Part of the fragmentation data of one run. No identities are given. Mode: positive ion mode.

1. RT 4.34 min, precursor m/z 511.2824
363.204 [100], 345.194 [68], 219.091 [55]
364.209 [53], 327.183 [51], 201.078 [41]
489.307 [40], 183.068 [36], 237.101 [34]
471.298 [22], 365.214 [19], 346.198 [17]
490.318 [16], 385.190 [14], 202.084 [14]
133.104 [13], 509.275 [13], 328.185 [13]

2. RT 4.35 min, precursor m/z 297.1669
107.049 [100], 133.064 [19], 108.054 [14]
191.110 [7], 277.212 [7], 202.140 [6]
215.142 [6], 152.118 [6], 202.105 [6]
211.073 [6], 96.088 [6], 176.071 [6]
179.149 [6], 233.094 [6], 235.245 [6]
240.230 [6], 113.097 [5], 189.060 [5]

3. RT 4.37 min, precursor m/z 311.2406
293.211 [100], 294.212 [37], 155.107 [35]
139.113 [35], 275.200 [31], 277.213 [28]
151.113 [27], 295.190 [26], 133.099 [24]
195.139 [21], 309.205 [21], 295.221 [20]
265.098 [19], 135.118 [18], 171.097 [17]
181.121 [17], 177.126 [16], 259.171 [16]

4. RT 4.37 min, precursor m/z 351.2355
349.198 [100], 251.119 [43], 349.168 [41]
211.134 [32], 271.162 [31], 293.124 [26]
153.019 [25], 227.140 [24], 252.138 [24]
113.062 [23], 221.122 [23], 246.121 [23]
331.209 [23], 167.072 [22], 231.068 [22]
260.160 [22], 139.074 [21], 157.107 [21]

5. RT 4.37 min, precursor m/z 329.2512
293.209 [100], 149.059 [95], 157.122 [49]
139.111 [45], 275.200 [44], 311.223 [42]
155.106 [32], 294.211 [20], 312.230 [18]
105.036 [16], 247.206 [16], 135.079 [15]
97.098 [15], 173.116 [14], 109.103 [14]
209.116 [14], 295.230 [14], 177.128 [13]

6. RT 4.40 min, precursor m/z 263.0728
261.109 [100], 101.951 [6], 137.100 [5]
159.067 [5], 123.080 [5], 260.166 [5]
115.107 [5], 149.093 [5], 170.072 [5]
223.018 [5], 260.827 [5], 145.113 [4]
196.818 [4], 211.079 [4], 243.102 [4]
183.066 [4], 243.179 [4], 119.083 [4]

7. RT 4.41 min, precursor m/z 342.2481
163.075 [100], 105.034 [53], 249.184 [21]
228.125 [18], 171.102 [15], 267.196 [14]
268.192 [11], 325.220 [10], 106.036 [10]
309.203 [10], 182.121 [9], 105.069 [8]
227.065 [8], 125.097 [8], 164.080 [8]
189.115 [8], 340.188 [8], 296.223 [7]

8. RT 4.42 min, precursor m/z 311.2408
293.210 [100], 155.104 [31], 275.199 [26]
291.194 [22], 137.094 [18], 229.071 [18]
294.216 [17], 209.119 [16], 276.203 [15]
99.081 [15], 151.114 [15], 173.121 [15]
177.128 [15], 135.116 [14], 309.170 [14]
171.035 [12], 277.175 [12], 153.125 [11]

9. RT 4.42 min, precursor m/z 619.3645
203.053 [100], 457.271 [89], 337.100 [61]
281.130 [56], 603.384 [51], 617.344 [44]
458.273 [43], 609.215 [39], 225.056 [38]
251.131 [37], 338.123 [37], 163.066 [35]
199.134 [35], 351.212 [35], 149.060 [34]
307.160 [34], 125.095 [33], 157.097 [33]

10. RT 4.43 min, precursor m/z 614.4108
255.230 [100], 273.242 [31], 256.235 [20]
219.208 [17], 163.058 [13], 281.170 [12]
463.941 [10], 545.357 [10], 267.145 [9]
299.118 [9], 109.058 [9], 178.059 [9]
337.100 [9], 549.688 [9], 133.090 [9]
143.103 [9], 207.117 [9], 369.174 [9]

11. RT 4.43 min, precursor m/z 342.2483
163.076 [100], 105.033 [21], 249.186 [14]
137.095 [9], 324.218 [7], 105.079 [7]
236.127 [7], 251.116 [6], 165.093 [6]
228.121 [6], 273.199 [6], 193.161 [5]
222.190 [5], 229.077 [5], 131.086 [5]
164.077 [5], 182.127 [5], 199.072 [5]

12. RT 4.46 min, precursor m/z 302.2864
266.248 [100], 284.262 [24], 267.252 [20]
183.173 [10], 236.234 [8], 143.096 [8]
249.222 [7], 105.032 [7], 264.113 [7]
265.174 [7], 109.102 [7], 167.139 [7]
273.173 [6], 125.096 [6], 184.079 [6]
237.085 [6], 238.256 [6], 137.086 [6]

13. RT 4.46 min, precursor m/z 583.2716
581.350 [100], 133.088 [93], 580.348 [73]
427.232 [64], 102.064 [55], 297.165 [55]
91.056 [53], 137.093 [53], 442.206 [53]
337.101 [51], 349.196 [51], 368.193 [51]
227.165 [47], 125.052 [45], 117.035 [44]
157.097 [44], 244.141 [44], 508.183 [44]

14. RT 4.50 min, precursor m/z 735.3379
419.243 [100], 209.123 [76], 733.407 [71]
234.146 [67], 501.335 [62], 414.991 [55]
133.087 [53], 463.243 [53], 177.119 [50]
175.111 [48], 244.132 [48], 400.243 [48]
602.335 [48], 247.139 [47], 418.925 [47]
425.258 [47], 188.107 [45], 225.152 [45]

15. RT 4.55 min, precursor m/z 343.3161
240.233 [100], 241.236 [15], 163.075 [14]

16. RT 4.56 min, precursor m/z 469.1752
261.108 [100], 467.247 [91], 435.271 [78]
439.200 [57], 315.157 [56], 286.123 [52]
169.124 [48], 461.268 [48], 144.082 [46]
233.083 [46], 291.133 [46], 204.095 [44]
285.165 [44], 329.128 [44], 413.267 [44]
209.119 [43], 318.197 [43], 131.991 [41]

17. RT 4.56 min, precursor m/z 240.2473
163.075 [100], 105.035 [32], 164.079 [16]
223.101 [12], 99.047 [8], 183.176 [8]
225.949 [8], 153.122 [8], 184.190 [8]
173.062 [7], 203.076 [7], 205.201 [7]
238.162 [7], 153.063 [7], 161.135 [6]
219.087 [6], 231.107 [6], 166.990 [6]

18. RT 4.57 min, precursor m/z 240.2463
163.075 [100], 105.032 [58], 164.078 [14]
185.116 [12], 109.104 [11], 197.035 [11]
217.118 [11], 112.077 [10], 158.020 [10]
220.941 [10], 127.112 [10], 110.055 [10]
152.061 [10], 213.083 [10], 221.112 [10]
123.078 [9], 164.997 [9], 185.060 [9]

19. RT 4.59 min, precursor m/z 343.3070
240.232 [100], 163.074 [38], 105.034 [20]
241.236 [17]

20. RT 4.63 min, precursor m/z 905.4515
777.365 [100], 543.245 [96], 902.459 [88]
689.299 [84], 602.250 [76], 759.360 [76]
760.343 [76], 447.035 [67], 671.304 [67]
145.039 [65], 211.134 [65], 478.343 [65]
817.336 [65], 901.437 [65], 165.066 [59]
169.059 [59], 446.762 [59], 569.660 [59]

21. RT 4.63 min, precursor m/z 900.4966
155.070 [100], 433.206 [81], 173.080 [69]
865.393 [54], 649.301 [49], 157.107 [42]
671.299 [41], 175.108 [40], 473.203 [40]
746.722 [38], 134.090 [37], 617.029 [37]
161.094 [36], 817.343 [36], 661.821 [35]
91.053 [33], 199.060 [33], 257.151 [33]

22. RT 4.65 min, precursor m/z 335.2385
150.063 [100], 105.033 [85], 176.096 [56]
265.129 [55], 226.117 [53], 333.206 [53]
111.083 [49], 291.134 [49], 313.145 [49]
137.092 [47], 151.094 [47], 153.127 [47]
193.120 [47], 193.153 [47], 109.099 [45]
148.917 [45], 177.090 [45], 255.156 [45]

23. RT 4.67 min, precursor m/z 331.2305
149.060 [100], 171.102 [80], 189.114 [42]
143.106 [22], 125.097 [18], 105.034 [16]
295.228 [15], 123.118 [11], 150.063 [10]
153.094 [10], 172.106 [9], 95.090 [9]
313.198 [8], 190.113 [8], 288.739 [8]
111.081 [8], 137.102 [7], 296.245 [7]

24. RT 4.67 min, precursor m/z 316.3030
149.060 [100], 280.264 [27], 105.034 [26]
298.273 [14], 171.107 [12], 279.194 [11]
281.267 [11], 150.064 [11], 263.229 [10]
232.090 [9], 261.184 [8], 231.066 [8]
155.152 [8], 280.194 [7], 313.064 [7]
206.094 [7], 272.171 [7], 111.077 [7]

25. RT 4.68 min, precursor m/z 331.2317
149.059 [100], 171.102 [68], 279.197 [53]
105.034 [29], 189.112 [25], 153.093 [16]
125.095 [14], 121.099 [13], 195.098 [13]
278.212 [13], 245.894 [12], 135.045 [9]
177.092 [9], 280.197 [9], 277.219 [9]
279.141 [9], 293.203 [9], 226.125 [8]

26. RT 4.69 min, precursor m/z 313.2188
149.060 [100], 105.034 [50], 279.196 [47]
143.108 [19], 280.264 [17], 277.222 [15]
189.110 [15], 248.131 [14], 150.061 [13]
251.197 [13], 162.976 [13], 205.221 [12]
177.086 [12], 139.116 [11], 205.190 [11]
231.228 [11], 91.056 [10], 273.166 [10]

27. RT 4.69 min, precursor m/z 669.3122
133.102 [100], 353.195 [100], 167.085 [97]
169.100 [95], 391.217 [92], 667.321 [83]
135.077 [67], 139.076 [67], 188.099 [67]
226.128 [67], 339.189 [67], 366.151 [67]
289.158 [65], 452.264 [65], 667.259 [65]
667.374 [65], 125.098 [63], 168.094 [63]

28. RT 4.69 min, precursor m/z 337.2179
335.219 [100], 301.175 [38], 96.091 [30]
320.652 [30], 238.118 [29], 191.050 [28]
335.179 [28], 179.004 [25], 223.099 [25]
235.105 [25], 253.149 [25], 279.153 [25]
287.190 [25], 294.102 [25], 317.290 [25]
190.111 [24], 257.192 [24], 131.054 [23]

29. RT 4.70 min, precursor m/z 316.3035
280.263 [100], 281.265 [27], 149.060 [17]
250.253 [15], 298.273 [10], 262.254 [6]
278.248 [5], 105.035 [5], 197.190 [4]
251.257 [4]

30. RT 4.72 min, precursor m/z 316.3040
280.264 [100], 149.060 [22], 250.253 [21]
281.265 [20], 298.273 [13], 197.189 [9]
263.237 [5], 282.273 [5], 278.246 [4]

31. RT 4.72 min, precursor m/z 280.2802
278.242 [100], 229.116 [85], 261.179 [82]
119.085 [79], 125.029 [79], 242.083 [79]
165.045 [76], 93.081 [74], 101.060 [71]
135.116 [71], 137.086 [71], 176.109 [71]
205.198 [71], 224.112 [68], 239.097 [65]
264.161 [65], 247.130 [62], 262.249 [62]

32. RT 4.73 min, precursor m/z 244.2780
242.177 [100], 145.082 [57], 217.171 [47]
201.061 [41], 210.070 [41], 214.120 [40]
211.133 [38], 232.115 [34], 189.158 [33]
174.048 [31]

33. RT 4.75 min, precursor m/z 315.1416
149.059 [100], 105.033 [28], 280.262 [25]
150.062 [16], 106.033 [14], 141.099 [11]
171.137 [9], 165.122 [8], 211.151 [8]
313.187 [8], 109.098 [8], 137.097 [8]
143.989 [8], 156.146 [8], 193.089 [8]
215.101 [8], 261.062 [8], 129.054 [7]

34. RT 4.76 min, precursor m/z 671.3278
669.268 [100], 375.027 [22], 437.942 [21]
190.087 [19], 217.039 [19], 555.318 [19]
595.362 [19], 117.072 [18], 257.192 [18]
667.348 [18], 151.038 [17], 499.218 [17]
607.237 [17], 434.253 [17], 651.308 [17]
175.087 [16], 385.148 [16], 552.662 [16]

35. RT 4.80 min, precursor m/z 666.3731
649.306 [100], 155.070 [84], 650.311 [36]
111.044 [16], 173.080 [13], 217.108 [13]
156.074 [8], 651.315 [6], 127.075 [5]
344.129 [5]

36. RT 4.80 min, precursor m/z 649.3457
155.070 [100], 111.044 [48], 217.106 [37]
127.076 [28], 173.082 [27], 337.104 [20]
605.278 [20], 156.073 [14], 606.284 [13]
389.181 [12], 433.203 [11], 137.062 [9]
113.062 [9], 174.085 [8], 131.079 [7]
147.077 [6], 338.103 [5], 434.206 [5]

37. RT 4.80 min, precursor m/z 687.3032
125.096 [100], 347.141 [75], 666.417 [71]
684.378 [71], 325.003 [63], 685.247 [63]
429.157 [57], 129.079 [55], 229.176 [55]
344.132 [55], 433.216 [55], 215.148 [53]
364.346 [53], 131.087 [51], 179.106 [51]
293.165 [51], 345.193 [51], 410.249 [51]

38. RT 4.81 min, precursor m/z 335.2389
333.202 [100], 150.064 [95], 149.063 [87]
106.036 [64], 316.286 [54], 226.042 [36]
333.169 [36], 279.233 [34], 109.099 [33]
141.091 [33], 105.036 [32], 202.102 [32]
311.058 [32], 125.129 [30], 128.060 [30]
235.093 [30], 277.220 [30], 301.181 [30]

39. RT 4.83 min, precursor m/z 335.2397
333.202 [100], 149.058 [44], 316.284 [25]
105.034 [18], 319.191 [17], 150.064 [15]
206.085 [12], 183.142 [12], 118.068 [12]
258.194 [12], 283.171 [12], 304.750 [12]
189.125 [11], 190.141 [11], 317.291 [11]
333.090 [11], 133.103 [10], 178.086 [10]

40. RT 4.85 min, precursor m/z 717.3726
395.246 [100], 167.085 [98], 259.134 [95]
715.314 [78], 713.377 [75], 290.861 [72]
349.196 [72], 409.179 [70], 535.994 [70]
591.859 [70], 227.899 [68], 156.084 [65]
412.261 [65], 533.350 [65], 662.358 [65]
698.406 [65], 715.381 [65], 129.092 [63]

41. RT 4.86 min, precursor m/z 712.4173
155.070 [100], 263.149 [85], 201.113 [77]
433.207 [77], 434.205 [49], 417.204 [48]
111.044 [40], 649.296 [40], 652.318 [36]
479.252 [33], 217.108 [32], 196.107 [32]
709.388 [31], 330.699 [30], 205.127 [28]
225.134 [28], 173.086 [27], 480.254 [27]

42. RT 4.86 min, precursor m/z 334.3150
149.059 [100], 332.317 [66], 105.035 [38]
150.063 [27], 106.037 [20], 317.283 [16]
280.234 [15], 105.073 [14], 155.105 [14]
316.284 [14], 171.144 [13], 183.152 [12]
109.066 [12], 114.098 [12], 125.097 [12]
234.913 [12], 291.244 [12], 149.191 [11]

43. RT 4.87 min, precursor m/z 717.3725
367.141 [100], 351.209 [91], 407.236 [79]
365.138 [77], 386.906 [77], 715.367 [77]
377.186 [74], 409.247 [72], 309.215 [67]
443.190 [67], 119.087 [65], 470.038 [65]
177.130 [63], 241.081 [63], 177.055 [60]
267.109 [60], 415.737 [60], 434.259 [60]

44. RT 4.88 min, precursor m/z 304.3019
286.274 [100], 268.259 [95], 161.064 [76]
113.062 [71], 136.995 [71], 157.052 [68]
187.077 [68], 274.094 [59], 191.125 [56]
206.139 [56], 208.214 [56], 268.196 [56]
235.100 [54], 153.137 [51], 212.108 [51]
225.149 [51], 258.057 [51], 295.160 [51]

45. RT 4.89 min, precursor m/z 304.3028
286.274 [100], 256.261 [95], 191.102 [37]
268.263 [37], 149.096 [28], 258.296 [28]
269.194 [28], 97.104 [27], 173.048 [27]
254.114 [27], 105.073 [26], 107.047 [25]
111.081 [25], 121.064 [25], 264.265 [25]
294.187 [25], 113.058 [24], 120.068 [24]

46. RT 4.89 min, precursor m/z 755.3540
253.157 [100], 183.098 [41], 194.108 [40]
195.111 [40], 254.160 [38], 211.151 [37]
141.073 [35], 396.183 [35], 460.892 [32]
430.889 [31], 636.311 [30], 332.197 [29]
654.398 [29], 753.404 [29], 105.074 [28]
111.081 [28], 131.090 [28], 229.078 [28]

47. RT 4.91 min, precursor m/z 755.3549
195.112 [100], 147.079 [97], 187.108 [86]
253.159 [81], 395.178 [76], 337.101 [71]
455.194 [66], 615.296 [66], 365.141 [63]
752.397 [61], 117.072 [58], 635.263 [58]
684.670 [58], 203.144 [53], 516.075 [53]
193.130 [52], 409.710 [52], 193.100 [50]

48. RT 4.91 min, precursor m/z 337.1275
335.218 [100], 335.180 [74], 155.102 [49]
321.170 [47], 224.177 [36], 177.150 [34]
109.105 [31], 253.032 [31], 197.044 [30]
141.086 [28], 178.123 [28], 317.126 [28]
217.127 [27], 239.143 [27], 303.156 [27]
167.108 [25], 234.124 [25], 285.142 [25]

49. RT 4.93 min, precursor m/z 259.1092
211.204 [100], 175.938 [71], 243.154 [66]
234.152 [63], 116.084 [61], 134.941 [61]
98.068 [58], 113.958 [58], 123.081 [58]
149.128 [58], 183.123 [58], 215.055 [58]
218.086 [58], 105.036 [55], 155.107 [55]
215.206 [55], 139.076 [53], 203.171 [53]

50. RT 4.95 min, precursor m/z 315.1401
149.058 [100], 150.061 [21], 105.033 [19]
298.278 [18], 280.261 [15], 106.032 [9]
157.084 [8], 254.252 [8], 259.205 [8]
133.097 [7], 281.185 [7], 263.237 [6]
268.256 [6], 171.099 [6], 214.129 [6]
230.107 [6], 93.069 [5], 145.099 [5]

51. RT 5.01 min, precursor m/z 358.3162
163.075 [100], 105.034 [51], 164.078 [20]
299.224 [18], 340.283 [11], 253.098 [11]
171.105 [9], 151.136 [7], 356.283 [7]
94.073 [6], 300.227 [6], 269.282 [6]
355.271 [6], 257.141 [5], 331.216 [5]
106.042 [5], 127.078 [5], 155.067 [5]

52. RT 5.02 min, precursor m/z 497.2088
261.110 [100], 495.284 [49], 463.294 [41]
143.110 [37], 287.177 [31], 495.241 [31]
378.180 [28], 337.104 [27], 377.249 [26]
445.286 [26], 227.137 [24], 109.099 [23]
193.161 [23], 299.112 [23], 225.113 [22]
318.122 [22], 343.671 [22], 461.296 [22]

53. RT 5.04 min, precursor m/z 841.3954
197.094 [100], 481.217 [100], 193.108 [98]
221.120 [95], 837.392 [88], 668.636 [79]
111.081 [69], 498.862 [69], 660.803 [64]
167.077 [62], 244.117 [62], 289.141 [62]
175.142 [60], 233.143 [60], 253.158 [60]
273.160 [60], 279.179 [60], 791.437 [60]

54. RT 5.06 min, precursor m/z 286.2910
268.264 [100], 269.267 [32], 238.252 [10]
270.271 [8], 165.076 [6], 251.250 [6]
196.204 [6], 96.093 [5], 139.114 [5]
147.117 [5], 133.104 [5], 205.078 [5]
209.195 [5], 95.963 [5], 106.082 [5]
138.100 [5], 202.153 [5], 141.940 [5]

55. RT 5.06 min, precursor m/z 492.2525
149.060 [100], 193.085 [52], 117.090 [49]
341.101 [41], 150.063 [18], 105.034 [16]
459.307 [15], 149.025 [12], 194.088 [11]
342.104 [11], 151.067 [10], 362.129 [9]
118.096 [9], 143.113 [9], 163.071 [8]
375.193 [8], 307.171 [8], 125.096 [7]

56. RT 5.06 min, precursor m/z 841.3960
158.110 [100], 481.218 [96], 209.125 [94]
837.374 [87], 91.054 [81], 601.251 [74]
525.322 [66], 489.756 [64], 543.255 [64]
155.097 [62], 128.064 [60], 193.103 [60]
482.224 [60], 620.139 [60], 131.085 [57]
236.974 [57], 280.175 [57], 700.246 [57]

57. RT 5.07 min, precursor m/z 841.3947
279.178 [100], 700.340 [72], 107.051 [61]
195.115 [55], 107.086 [54], 129.072 [54]
340.187 [54], 542.250 [54], 839.434 [50]
155.088 [49], 421.203 [49], 481.221 [47]
143.083 [45], 509.277 [43], 237.060 [42]
837.459 [42], 95.050 [41], 151.077 [41]

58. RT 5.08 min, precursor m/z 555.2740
117.073 [100], 553.235 [76], 337.112 [65]
521.340 [65], 239.088 [61], 227.167 [59]
109.066 [56], 129.074 [56], 131.083 [54]
335.172 [54], 495.221 [52], 135.086 [48]
147.072 [48], 231.158 [48], 404.031 [48]
118.071 [46], 143.070 [46], 145.063 [46]

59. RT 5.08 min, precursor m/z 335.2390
150.062 [100], 149.059 [80], 333.202 [72]
106.041 [67], 259.150 [65], 123.118 [63]
229.017 [63], 159.077 [57], 105.032 [52]
127.007 [52], 133.105 [50], 275.105 [50]
333.162 [50], 139.062 [48], 218.119 [48]
274.196 [48], 94.065 [46], 117.091 [46]

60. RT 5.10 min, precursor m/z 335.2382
333.204 [100], 150.065 [96], 311.065 [65]
317.204 [65], 105.034 [58], 247.139 [58]
333.284 [58], 149.061 [54], 204.080 [54]
213.175 [54], 297.309 [54], 107.088 [52]
93.073 [50], 104.070 [50], 106.039 [50]
103.057 [48], 176.059 [48], 267.107 [48]

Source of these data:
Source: Homo sapiens
Instrument: maXis
Material: skin swab
Study: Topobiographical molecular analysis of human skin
